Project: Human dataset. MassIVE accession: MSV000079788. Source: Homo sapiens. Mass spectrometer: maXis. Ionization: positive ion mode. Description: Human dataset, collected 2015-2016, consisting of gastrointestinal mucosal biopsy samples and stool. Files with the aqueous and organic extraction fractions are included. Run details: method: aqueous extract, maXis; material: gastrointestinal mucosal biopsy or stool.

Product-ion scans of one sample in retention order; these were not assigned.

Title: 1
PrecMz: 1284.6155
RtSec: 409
mz: [913.1445,912.8076,785.6689,685.1077,656.8406,656.5846,537.2709,369.2154,285.1209,284.1244,226.1544,226.1183,213.1575,203.1006,201.1218,191.1188,189.1239,185.0919,136.0759,129.1021,120.0795,110.0710]
intensity: [309,227,283,247,301,402,293,266,261,682,382,238,222,356,326,222,361,238,745,417,999,468]

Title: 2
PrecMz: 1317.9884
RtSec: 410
mz: [913.1620,912.4716,842.1000,841.7640,685.1175,284.1229,249.1600,240.0983,226.1208,204.0886,203.0990,191.1176,189.1231,173.1267,141.1012,137.0798,136.0736,132.1008,130.1040,129.1032,120.0799,110.0708]
intensity: [265,257,294,260,308,999,287,301,271,234,372,239,533,300,289,395,642,353,259,685,843,263]

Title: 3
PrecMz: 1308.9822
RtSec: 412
mz: [730.6387,677.8658,656.3268,347.1718,331.1702,284.1243,266.1600,242.1502,226.1545,211.1383,200.0996,191.1182,189.1209,183.1502,159.0916,143.1173,136.0754,129.1030,129.0644,121.0824,120.0803,115.0877]
intensity: [216,172,160,159,155,291,151,153,184,233,172,244,187,167,279,266,272,561,165,174,999,160]

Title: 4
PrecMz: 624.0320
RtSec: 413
mz: [624.0338,622.0297,558.0149,541.0062,540.0052,477.9884,475.9931,455.9863,415.9733,413.9764,393.9702,373.9615,351.9607,331.9526,289.9422]
intensity: [21,999,45,13,122,53,30,25,19,17,35,10,11,20,10]

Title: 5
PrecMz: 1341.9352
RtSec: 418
mz: [913.1451,738.0257,730.8849,684.8669,656.5702,553.2501,514.2460,357.1408,347.1708,285.1151,284.1203,244.0872,240.0967,231.0895,219.1066,200.1021,157.1318,143.1153,136.0732,129.1023,120.0797,110.0727]
intensity: [266,293,425,274,394,293,287,270,329,371,620,297,308,396,513,320,279,352,867,823,999,327]

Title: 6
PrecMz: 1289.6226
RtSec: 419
mz: [682.2895,571.2653,488.1997,470.2180,458.1798,358.1378,357.1706,357.1349,343.1549,319.1947,246.1030,245.0925,244.0898,242.1461,229.0790,226.0782,216.0949,136.0731,133.0594,129.1010,120.0786,101.0702]
intensity: [104,249,112,310,104,138,284,484,173,106,187,134,999,112,216,182,128,109,120,155,157,111]

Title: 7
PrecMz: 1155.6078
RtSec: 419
mz: [912.8290,809.4423,732.0115,685.1021,679.3626,649.3363,312.1454,258.1030,244.0883,235.1055,233.1618,226.1157,226.0777,201.1244,159.0717,143.1176,138.0536,136.0739,133.0632,132.1029,129.0998,120.0804]
intensity: [307,284,349,284,346,320,351,291,596,323,302,554,284,323,297,294,278,432,460,276,926,999]

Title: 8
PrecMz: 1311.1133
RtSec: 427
mz: [1175.4849,974.5115,730.8874,685.1155,678.1114,677.8643,632.0761,414.2378,397.2025,284.1221,268.1752,224.1101,211.1414,197.1267,185.1281,159.0902,137.0752,136.0756,130.1058,129.1007,120.0801,110.0727]
intensity: [262,260,260,296,265,370,252,300,349,415,277,243,347,337,250,466,248,461,296,999,557,245]

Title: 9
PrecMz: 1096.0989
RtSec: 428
mz: [621.3306,538.3361,508.2492,374.1748,311.1787,272.1307,245.0812,242.1516,235.1099,227.1015,217.0769,213.0895,198.1299,173.1265,159.0914,155.0795,136.0772,130.1058,130.0677,129.1022,120.0790,102.0546]
intensity: [355,175,274,163,223,211,184,229,198,230,175,303,169,244,999,194,241,177,232,450,487,188]

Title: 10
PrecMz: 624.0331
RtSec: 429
mz: [624.0311,622.0296,558.0147,541.0067,540.0055,477.9883,475.9933,455.9853,415.9717,413.9776,393.9698,351.9591,331.9530,290.9283,289.9436,269.9369]
intensity: [23,999,42,16,130,57,41,27,21,23,35,16,16,10,11,12]

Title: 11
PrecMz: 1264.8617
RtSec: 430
mz: [1186.2500,783.0671,654.8242,484.2612,458.2096,285.1579,284.1202,245.1290,244.0892,243.1072,228.1708,226.1568,216.1343,204.1173,201.1188,143.1191,136.0752,132.1002,130.1044,129.1011,120.0792,110.0732]
intensity: [274,268,295,311,271,343,476,292,491,282,324,558,282,284,377,271,414,407,295,999,967,484]

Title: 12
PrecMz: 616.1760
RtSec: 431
mz: [616.1746,614.3469,614.1827,601.1573,573.4106,559.1669,558.1635,557.1609,556.8720,556.1642,555.1763,548.9728,540.0208,499.1598,498.1469,497.1361,395.8006,374.6530,336.1700,301.0537,184.0726,129.1016]
intensity: [999,22,79,24,19,23,161,436,22,21,30,18,23,23,46,19,20,19,22,18,18,21]

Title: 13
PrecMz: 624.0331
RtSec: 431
mz: [624.0312,622.0297,558.0157,541.0064,540.0058,477.9885,475.9933,455.9874,415.9713,413.9762,393.9698,351.9602,331.9528]
intensity: [20,999,40,15,121,39,24,29,15,19,30,15,17]

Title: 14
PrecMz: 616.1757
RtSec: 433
mz: [616.1747,614.1785,601.1486,598.1642,571.9123,559.1653,558.1645,558.0424,557.2402,557.1621,556.1736,555.1651,544.1483,543.1525,540.0129,526.5350,515.4600,499.1489,498.1512,497.1468,484.1405,471.1133]
intensity: [999,63,8,6,6,23,139,6,7,415,11,51,14,9,8,6,7,23,42,6,6,6]

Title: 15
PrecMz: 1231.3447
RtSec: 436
mz: [1231.3375,685.0924,684.8431,617.1747,616.1725,615.1675,614.1740,613.1682,604.3085,598.1547,572.1800,571.1791,370.2082,363.1754,211.1438,204.0858,169.0956,137.0781,136.0732,129.1030,120.0799,102.0568]
intensity: [419,97,116,244,499,999,97,90,92,118,146,305,113,90,101,97,111,88,192,177,208,104]

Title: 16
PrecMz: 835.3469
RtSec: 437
mz: [617.1798,616.1739,235.1085,227.1022,217.0928,216.1061,215.1402,201.1225,199.1061,183.1504,173.1290,166.0925,159.0901,141.1000,136.0740,130.1066,130.0663,129.1019,127.0889,121.0819,120.0803,110.0714]
intensity: [380,999,188,263,202,166,262,398,178,218,193,164,859,165,831,243,189,744,161,171,925,500]

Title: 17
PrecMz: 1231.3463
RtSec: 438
mz: [1231.3475,685.3630,656.8542,617.1766,616.1713,615.2532,615.1676,613.1688,598.1628,597.1573,572.1762,571.1771,498.1454,227.1001,219.1173,217.1349,183.1467,138.0544,136.0774,129.1016,120.0810,110.0693]
intensity: [276,90,99,216,542,122,999,121,83,94,194,217,129,82,88,84,88,104,149,142,170,105]

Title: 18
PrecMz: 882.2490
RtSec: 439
mz: [802.9155,617.1752,616.1803,238.1162,228.1328,215.1400,213.0863,187.1415,187.0726,186.1228,185.1277,168.0647,160.0920,159.0894,141.1049,136.0749,130.0643,129.1020,121.0831,120.0796,110.0702,104.0527]
intensity: [300,571,562,269,390,311,277,383,267,339,552,321,300,796,319,786,296,999,490,796,398,296]

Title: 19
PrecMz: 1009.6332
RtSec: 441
mz: [907.4882,794.4003,631.3361,525.2674,454.2327,426.2675,326.1710,315.1289,314.1155,265.1168,244.0929,242.1472,217.0643,211.1437,204.1323,201.1218,185.1285,183.1483,136.0746,129.1007,120.0812,104.0524]
intensity: [363,577,293,217,305,224,837,486,304,207,553,353,314,265,557,231,228,999,933,547,772,199]

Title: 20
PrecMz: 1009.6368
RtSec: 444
mz: [908.4869,907.4855,795.4036,794.4025,631.3392,525.2663,454.2297,428.2115,326.1703,317.2176,315.1279,314.1147,284.1963,244.0914,242.1496,217.0638,211.1421,204.1337,183.1489,136.0752,129.1019,120.0804]
intensity: [224,428,340,748,337,306,311,258,564,266,598,488,376,597,288,353,310,521,470,999,488,859]

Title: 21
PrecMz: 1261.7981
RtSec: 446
mz: [1091.6011,1020.5724,908.4913,907.4839,795.4047,794.4016,741.3204,631.3389,525.2661,454.2282,429.1785,326.1703,317.2176,315.1279,314.1167,313.1856,244.0924,204.1329,183.1487,136.0755,129.1010,120.0804]
intensity: [403,278,245,393,238,627,446,316,281,596,310,999,270,421,539,245,253,541,451,337,270,368]

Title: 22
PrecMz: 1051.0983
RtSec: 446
mz: [913.4653,709.7005,709.0344,675.6768,652.6621,652.3248,651.9955,479.3063,340.1669,328.1572,271.1389,240.1328,216.1334,200.1392,200.1025,195.0764,183.1485,169.0942,167.0793,159.0946,129.1021,120.0820]
intensity: [442,284,282,272,350,457,341,274,317,346,391,452,323,308,999,280,519,307,274,295,887,313]

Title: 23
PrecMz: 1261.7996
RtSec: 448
mz: [1091.6066,1020.5697,908.4872,907.4828,795.4044,794.4022,741.3222,631.3411,525.2644,454.2270,388.2544,343.1968,326.1701,315.1268,314.1156,244.0918,242.1480,204.1335,183.1487,136.0755,129.1018,120.0806]
intensity: [456,624,374,907,403,759,488,500,328,584,340,382,931,311,763,509,355,999,452,326,545,498]

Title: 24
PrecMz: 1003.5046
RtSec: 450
mz: [616.1703,525.2540,442.2446,441.2290,438.2104,330.1654,253.1114,212.1052,205.0951,204.0852,203.1035,201.0786,200.1400,187.1071,186.0806,185.1610,181.0981,159.0918,157.0977,136.0754,129.1006,120.0805]
intensity: [270,232,223,322,232,249,220,234,251,362,253,234,372,249,253,253,220,393,218,320,999,419]

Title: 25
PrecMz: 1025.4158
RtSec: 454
mz: [881.4113,869.4173,616.1807,591.2660,430.2134,332.1609,331.1614,326.1746,249.1620,244.0952,226.1222,211.1443,199.1806,186.0857,183.1486,183.1137,170.0632,159.0913,136.0753,129.1015,120.0791,110.0694]
intensity: [280,227,299,237,279,237,326,231,266,368,237,266,226,244,422,293,253,999,364,797,431,324]

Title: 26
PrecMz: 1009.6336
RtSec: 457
mz: [908.4872,794.4060,631.3375,525.2704,454.2265,407.1562,326.1692,315.1278,314.1150,284.1966,258.1117,244.0919,242.1489,221.1276,217.0643,211.1434,204.1354,183.1473,136.0754,129.1017,120.0806,110.0729]
intensity: [304,657,364,398,481,292,479,552,466,350,326,510,416,349,404,358,410,999,829,696,819,437]

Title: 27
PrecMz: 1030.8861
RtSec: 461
mz: [791.7455,739.3730,596.7668,409.1700,355.1933,343.1599,326.1667,277.1559,266.1523,259.1054,256.0927,244.1356,229.0968,201.1214,200.1360,199.1068,187.0717,136.0760,129.1020,121.0822,120.0794,110.0702]
intensity: [251,269,264,360,248,326,226,260,267,221,253,226,326,233,285,343,262,438,999,287,481,386]

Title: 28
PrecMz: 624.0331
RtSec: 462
mz: [624.0328,622.0291,558.0163,541.0062,540.0053,477.9884,475.9924,457.9815,455.9874,415.9717,413.9762,393.9700,351.9584,331.9521,289.9429]
intensity: [18,999,45,18,120,45,28,11,30,18,20,32,17,15,10]

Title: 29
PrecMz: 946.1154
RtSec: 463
mz: [920.4790,919.4929,344.1789,344.1273,332.1198,302.1506,263.1028,247.1427,242.1496,235.1079,219.1481,217.1349,215.0842,205.0994,197.1237,187.0687,171.1109,136.0748,129.1014,127.0852,120.0803,104.0526]
intensity: [151,147,145,267,138,147,154,221,140,154,191,147,138,142,145,149,139,154,366,131,999,215]

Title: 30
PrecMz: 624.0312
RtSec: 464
mz: [624.0328,622.0291,558.0150,541.0051,540.0054,477.9879,475.9917,455.9852,415.9707,413.9758,393.9697,331.9521,289.9415]
intensity: [23,999,44,15,120,50,29,29,16,20,31,19,12]
